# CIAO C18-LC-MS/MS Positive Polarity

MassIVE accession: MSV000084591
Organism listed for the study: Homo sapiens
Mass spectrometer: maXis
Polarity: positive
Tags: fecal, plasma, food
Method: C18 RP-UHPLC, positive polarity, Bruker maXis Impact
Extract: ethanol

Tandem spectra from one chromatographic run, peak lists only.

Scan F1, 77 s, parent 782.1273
144.081 → 100, 145.085 → 14, 161.109 → 18, 622.028 → 17

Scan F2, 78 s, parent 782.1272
144.081 → 100, 145.084 → 10, 161.108 → 19, 622.028 → 20

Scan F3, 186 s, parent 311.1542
101.062 → 28, 112.041 → 58, 123.042 → 22, 123.081 → 44, 136.075 → 24, 137.059 → 21,
138.090 → 16, 146.062 → 21, 149.071 → 21, 175.090 → 18, 175.115 → 16, 181.084 → 23,
193.097 → 100, 211.108 → 55, 251.126 → 16, 293.149 → 29, 294.157 → 22, 309.164 → 28

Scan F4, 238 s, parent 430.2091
209.076 → 7, 216.124 → 11, 223.097 → 4, 227.082 → 19, 245.093 → 13, 262.118 → 10,
267.125 → 5, 270.087 → 20, 287.114 → 6, 288.101 → 9, 305.125 → 100, 306.129 → 22

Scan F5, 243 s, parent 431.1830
171.105 → 5, 182.097 → 9, 198.116 → 10, 199.123 → 10, 209.078 → 6, 225.102 → 8,
241.135 → 100, 242.139 → 11, 267.113 → 6, 269.092 → 11, 285.125 → 44, 286.126 → 9,
311.107 → 6, 329.114 → 49, 330.119 → 13, 373.140 → 91, 374.143 → 22, 431.184 → 18

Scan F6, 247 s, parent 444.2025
121.065 → 41, 180.103 → 24, 206.081 → 24, 209.079 → 8, 224.091 → 8, 241.133 → 21,
280.154 → 20, 285.125 → 31, 292.119 → 16, 306.133 → 60, 307.136 → 14, 324.143 → 25,
329.112 → 16, 344.152 → 8, 373.137 → 26, 374.146 → 8, 387.120 → 25, 444.200 → 100

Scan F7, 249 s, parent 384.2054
123.042 → 31, 123.081 → 35, 133.099 → 32, 135.079 → 30, 182.051 → 36, 187.027 → 24,
191.105 → 25, 200.074 → 32, 210.079 → 33, 213.074 → 33, 242.064 → 22, 255.125 → 30,
260.129 → 23, 261.140 → 29, 263.079 → 28, 309.166 → 24, 381.691 → 38, 384.206 → 100

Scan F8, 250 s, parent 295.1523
97.064 → 13, 107.051 → 13, 109.101 → 10, 123.080 → 30, 207.082 → 20, 221.096 → 34,
222.098 → 10, 223.079 → 12, 225.093 → 52, 231.082 → 10, 237.108 → 19, 249.092 → 68,
253.082 → 11, 267.103 → 100, 268.105 → 20, 277.088 → 18, 293.137 → 15, 295.153 → 17

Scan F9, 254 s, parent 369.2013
123.080 → 8, 125.060 → 5, 136.077 → 5, 138.056 → 13, 153.055 → 8, 166.087 → 54,
167.092 → 6, 180.067 → 5, 180.103 → 9, 181.052 → 20, 181.084 → 5, 183.059 → 6,
184.136 → 4, 208.097 → 100, 209.080 → 13, 209.100 → 11, 226.108 → 16, 227.092 → 7

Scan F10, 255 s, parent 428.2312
89.060 → 11, 123.043 → 9, 123.081 → 6, 133.084 → 7, 139.062 → 11, 166.090 → 4,
177.114 → 5, 195.099 → 4, 209.077 → 7, 223.100 → 4, 233.070 → 5, 240.117 → 6,
267.121 → 4, 286.121 → 4, 304.097 → 8, 425.222 → 10, 425.724 → 6, 428.231 → 100

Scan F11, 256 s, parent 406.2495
147.081 → 6, 148.089 → 49, 149.095 → 4, 200.038 → 78, 228.070 → 100, 229.073 → 5,
271.112 → 12

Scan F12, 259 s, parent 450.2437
89.060 → 5, 123.080 → 5, 133.087 → 7, 144.078 → 5, 159.091 → 3, 166.088 → 4,
174.074 → 4, 177.113 → 6, 209.080 → 5, 237.108 → 5, 243.117 → 4, 287.104 → 7,
305.147 → 5, 331.128 → 13, 373.176 → 7, 447.236 → 15, 447.736 → 7, 450.245 → 100
